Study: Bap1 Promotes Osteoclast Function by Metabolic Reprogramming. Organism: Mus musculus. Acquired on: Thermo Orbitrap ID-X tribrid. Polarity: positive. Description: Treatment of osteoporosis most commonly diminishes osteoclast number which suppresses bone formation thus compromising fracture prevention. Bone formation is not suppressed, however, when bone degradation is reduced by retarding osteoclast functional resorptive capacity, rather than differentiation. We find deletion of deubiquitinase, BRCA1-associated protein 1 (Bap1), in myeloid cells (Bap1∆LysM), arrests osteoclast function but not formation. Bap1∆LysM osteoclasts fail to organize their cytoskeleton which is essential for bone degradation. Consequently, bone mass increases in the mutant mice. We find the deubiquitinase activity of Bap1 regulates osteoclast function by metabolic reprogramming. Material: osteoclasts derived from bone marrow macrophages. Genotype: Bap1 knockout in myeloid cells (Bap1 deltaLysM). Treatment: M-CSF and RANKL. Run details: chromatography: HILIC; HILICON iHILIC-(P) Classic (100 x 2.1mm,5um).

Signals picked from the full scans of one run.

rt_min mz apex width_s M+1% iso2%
11.09 261.949 3.7e3 29 - -
11.09 280.945 3.6e3 35 - -
11.09 220.118 3.6e3 25 - -
11.09 354.908 3.0e3 39 - -
11.12 202.925 8.3e3 56 - -
11.12 434.892 7.4e3 8 - -
11.12 236.950 4.9e3 67 - -
11.12 187.108 3.3e3 64 - -
11.16 162.103 2.9e3 62 - -
11.16 139.112 2.8e3 19 - -
11.16 103.054 2.3e3 19 - -
11.19 324.909 4.8e3 69 - -
11.19 146.118 4.3e3 50 - -
11.19 173.082 4.0e3 50 - -
11.19 500.873 4.0e3 19 - -
11.19 353.939 3.6e3 46 - -
11.19 182.092 3.3e3 14 - -
11.19 198.185 3.1e3 33 - -
11.19 588.838 3.0e3 15 - -
11.19 258.110 2.6e3 10 - -
11.22 83.061 3.1e4 17 - -
11.22 165.051 9.3e3 154 - -
11.22 139.018 6.5e3 67 - -
11.22 434.855 5.6e3 67 - -
11.22 574.840 4.1e3 37 - -
11.22 278.211 4.0e3 42 - -
11.22 197.117 3.8e3 52 - -
11.22 162.076 3.2e3 44 - -
11.22 158.012 2.7e3 25 - -
11.22 311.185 2.4e3 27 - -
11.22 299.258 2.2e3 21 - -
11.25 114.066 7.8e4 37 - -
11.25 572.863 2.4e4 44 - -
11.25 594.845 1.5e4 44 - -
11.25 126.077 8.4e3 33 - -
11.25 163.133 7.0e3 48 - -
11.25 420.857 6.9e3 41 - -
11.25 302.927 6.5e3 31 - -
11.25 482.862 5.4e3 67 - -
11.25 111.080 5.3e3 17 - -
11.25 154.086 5.3e3 50 - -
11.25 164.082 4.5e3 41 - -
11.25 158.081 4.4e3 104 - -
11.25 150.055 4.2e3 58 - -
11.25 410.041 4.1e3 66 - -
11.25 392.915 3.9e3 29 - -
11.25 165.102 3.8e3 56 - -
11.25 377.948 3.4e3 62 - -
11.25 119.086 3.3e3 79 - -
11.25 169.134 3.3e3 91 - -
11.25 126.103 3.2e3 27 - -
11.25 167.118 3.2e3 33 - -
11.25 140.107 3.2e3 41 - -
11.25 255.159 3.1e3 37 - -
11.25 313.176 3.0e3 41 - -
11.25 229.199 2.6e3 33 - -
11.25 518.840 2.5e3 15 - -
11.25 209.154 2.5e3 17 - -
11.25 99.057 2.4e3 41 - -
11.29 220.935 9.5e4 66 - -
11.29 198.953 8.6e4 29 - -
11.29 102.128 6.3e4 23 - -
11.29 88.112 4.5e4 46 - -
11.29 259.966 1.9e4 106 - -
11.29 276.930 1.6e4 67 - -
11.29 74.071 1.3e4 21 - -
11.29 277.977 1.2e4 56 - -
11.29 280.902 7.2e3 75 - -
11.29 302.976 5.0e3 171 - -
11.29 432.238 4.6e3 46 - -
11.29 376.893 4.0e3 96 - -
11.29 124.041 3.8e3 37 - -
11.29 150.066 3.4e3 42 - -
11.29 183.101 3.4e3 31 - -
11.29 552.857 3.3e3 15 - -
11.29 239.164 3.3e3 46 - -
11.29 538.815 3.0e3 29 - -
11.29 209.128 2.6e3 17 - -
11.32 396.899 4.7e4 73 - -
11.32 235.966 1.8e4 56 - -
11.32 393.920 5.1e3 46 - -
11.32 442.870 5.0e3 71 - -
11.32 658.826 4.4e3 40 - -
11.32 200.128 4.0e3 46 - -
11.32 172.097 3.9e3 25 - -
11.32 658.783 3.3e3 15 - -
11.32 101.035 2.5e3 25 - -
11.35 194.085 9.2e3 37 - -
11.35 279.960 6.5e3 54 - -
11.35 403.233 3.2e3 31 - -
11.35 594.833 3.0e3 42 - -
11.38 398.875 6.6e3 46 - -
11.38 260.915 3.3e3 23 - -
11.38 172.133 3.0e3 39 - -
11.38 134.096 2.6e3 8 - -
11.41 514.858 8.2e3 8 - -
11.41 770.809 5.0e3 39 - -
11.41 116.082 4.7e3 42 - -
11.41 159.066 3.5e3 23 - -
11.41 220.133 3.4e3 33 - -
11.41 275.988 3.4e3 25 - -
11.41 163.087 3.0e3 50 - -
11.41 123.117 3.0e3 39 - -
11.41 121.089 2.2e3 14 - -
11.45 111.080 7.5e3 15 - -
11.45 141.091 4.3e3 60 - -
11.45 195.138 3.8e3 54 - -
11.45 338.342 2.9e3 21 - -
11.45 332.186 2.5e3 17 - -
11.45 162.113 2.4e3 17 - -
11.48 418.881 3.8e4 52 - -
11.48 298.912 1.4e4 77 - -
11.48 418.868 8.1e3 46 - -
11.48 156.102 5.5e3 114 - -
11.48 596.821 4.7e3 33 - -
11.48 150.077 4.7e3 69 - -
11.48 181.097 4.7e3 41 - -
11.48 140.071 4.2e3 56 - -
11.48 405.199 4.2e3 67 - -
11.48 140.002 4.0e3 46 - -
11.48 792.791 3.4e3 10 - -
11.48 112.039 3.3e3 52 - -
11.48 137.107 2.7e3 14 - -
11.48 146.071 2.3e3 21 - -
11.51 171.113 5.9e4 25 - -
11.51 258.891 9.6e3 31 - -
11.51 478.848 6.9e3 60 - -
11.51 124.051 3.8e3 8 - -
11.51 181.028 3.7e3 23 - -
11.51 181.108 2.8e3 31 - -
11.54 102.128 6.3e4 12 - -
11.54 320.894 7.2e3 56 - -
11.54 143.040 3.9e3 23 - -
11.54 500.830 3.9e3 23 - -
11.54 85.040 3.7e3 35 - -
11.54 168.102 3.0e3 13 - -
11.54 259.975 2.5e3 12 - -
11.54 99.068 2.3e3 12 - -
11.54 227.201 2.3e3 12 - -
11.54 199.108 2.3e3 13 - -
11.57 440.863 2.7e4 17 - -
11.57 616.827 9.1e3 41 - -
11.57 280.873 7.7e3 12 - -
11.57 638.809 7.4e3 10 - -
11.57 540.822 7.0e3 13 - -
11.57 302.884 4.4e3 50 - -
11.57 99.067 4.2e3 42 - -
11.57 277.199 3.4e3 52 - -
11.57 147.055 3.4e3 46 - -
11.57 518.840 3.2e3 8 - -
11.57 324.866 3.0e3 13 - -
11.57 210.113 2.4e3 21 - -
11.61 462.845 2.4e4 10 - -
11.61 546.827 6.3e3 8 - -
11.61 302.855 4.5e3 13 - -
11.61 179.093 4.4e3 19 - -
11.61 382.869 4.0e3 10 - -
11.61 106.086 3.9e3 48 - -
11.61 257.150 3.9e3 13 - -
11.61 171.121 3.8e3 33 - -
11.61 135.055 3.5e3 39 - -
11.61 193.122 3.3e3 17 - -
11.61 150.103 3.0e3 10 - -
11.61 182.092 2.2e3 10 - -
11.64 115.087 7.3e4 17 - -
11.64 146.165 4.4e4 19 - -
11.64 72.081 3.6e4 17 - -
11.64 484.827 1.2e4 8 - -
11.64 342.876 7.7e3 12 - -
11.64 344.228 4.6e3 13 - -
11.64 644.792 4.5e3 10 - -
11.64 89.107 3.4e3 15 - -
11.64 237.148 3.2e3 21 - -
11.64 215.147 2.8e3 27 - -
11.67 83.060 4.0e4 34 - -
11.67 132.077 8.3e3 9 - -
11.67 476.827 7.7e3 13 - -
11.67 111.080 6.3e3 13 - -
11.67 129.139 5.8e3 10 - -
11.67 560.810 5.8e3 9 - -
11.67 622.810 4.8e3 13 - -
11.67 281.948 4.3e3 15 - -
11.67 180.102 3.4e3 52 - -
11.67 226.144 2.3e3 19 - -
11.70 198.953 1.0e5 7 - -
11.70 157.170 3.1e4 44 - -
11.70 684.811 9.8e3 17 - -
11.70 706.792 6.5e3 10 - -
11.70 578.846 5.0e3 11 - -
11.74 432.864 9.2e3 15 - -
11.74 348.881 6.5e3 24 - -
11.74 280.914 6.3e3 11 - -
11.74 302.896 4.8e3 15 - -
11.77 264.899 1.1e5 24 - -
11.77 128.951 6.1e4 5 - -
11.77 516.846 1.2e4 20 - -
11.80 128.951 6.9e4 12 - -
11.80 370.863 2.2e4 18 - -
11.80 392.845 1.8e4 17 - -
11.80 454.846 1.6e4 17 - -
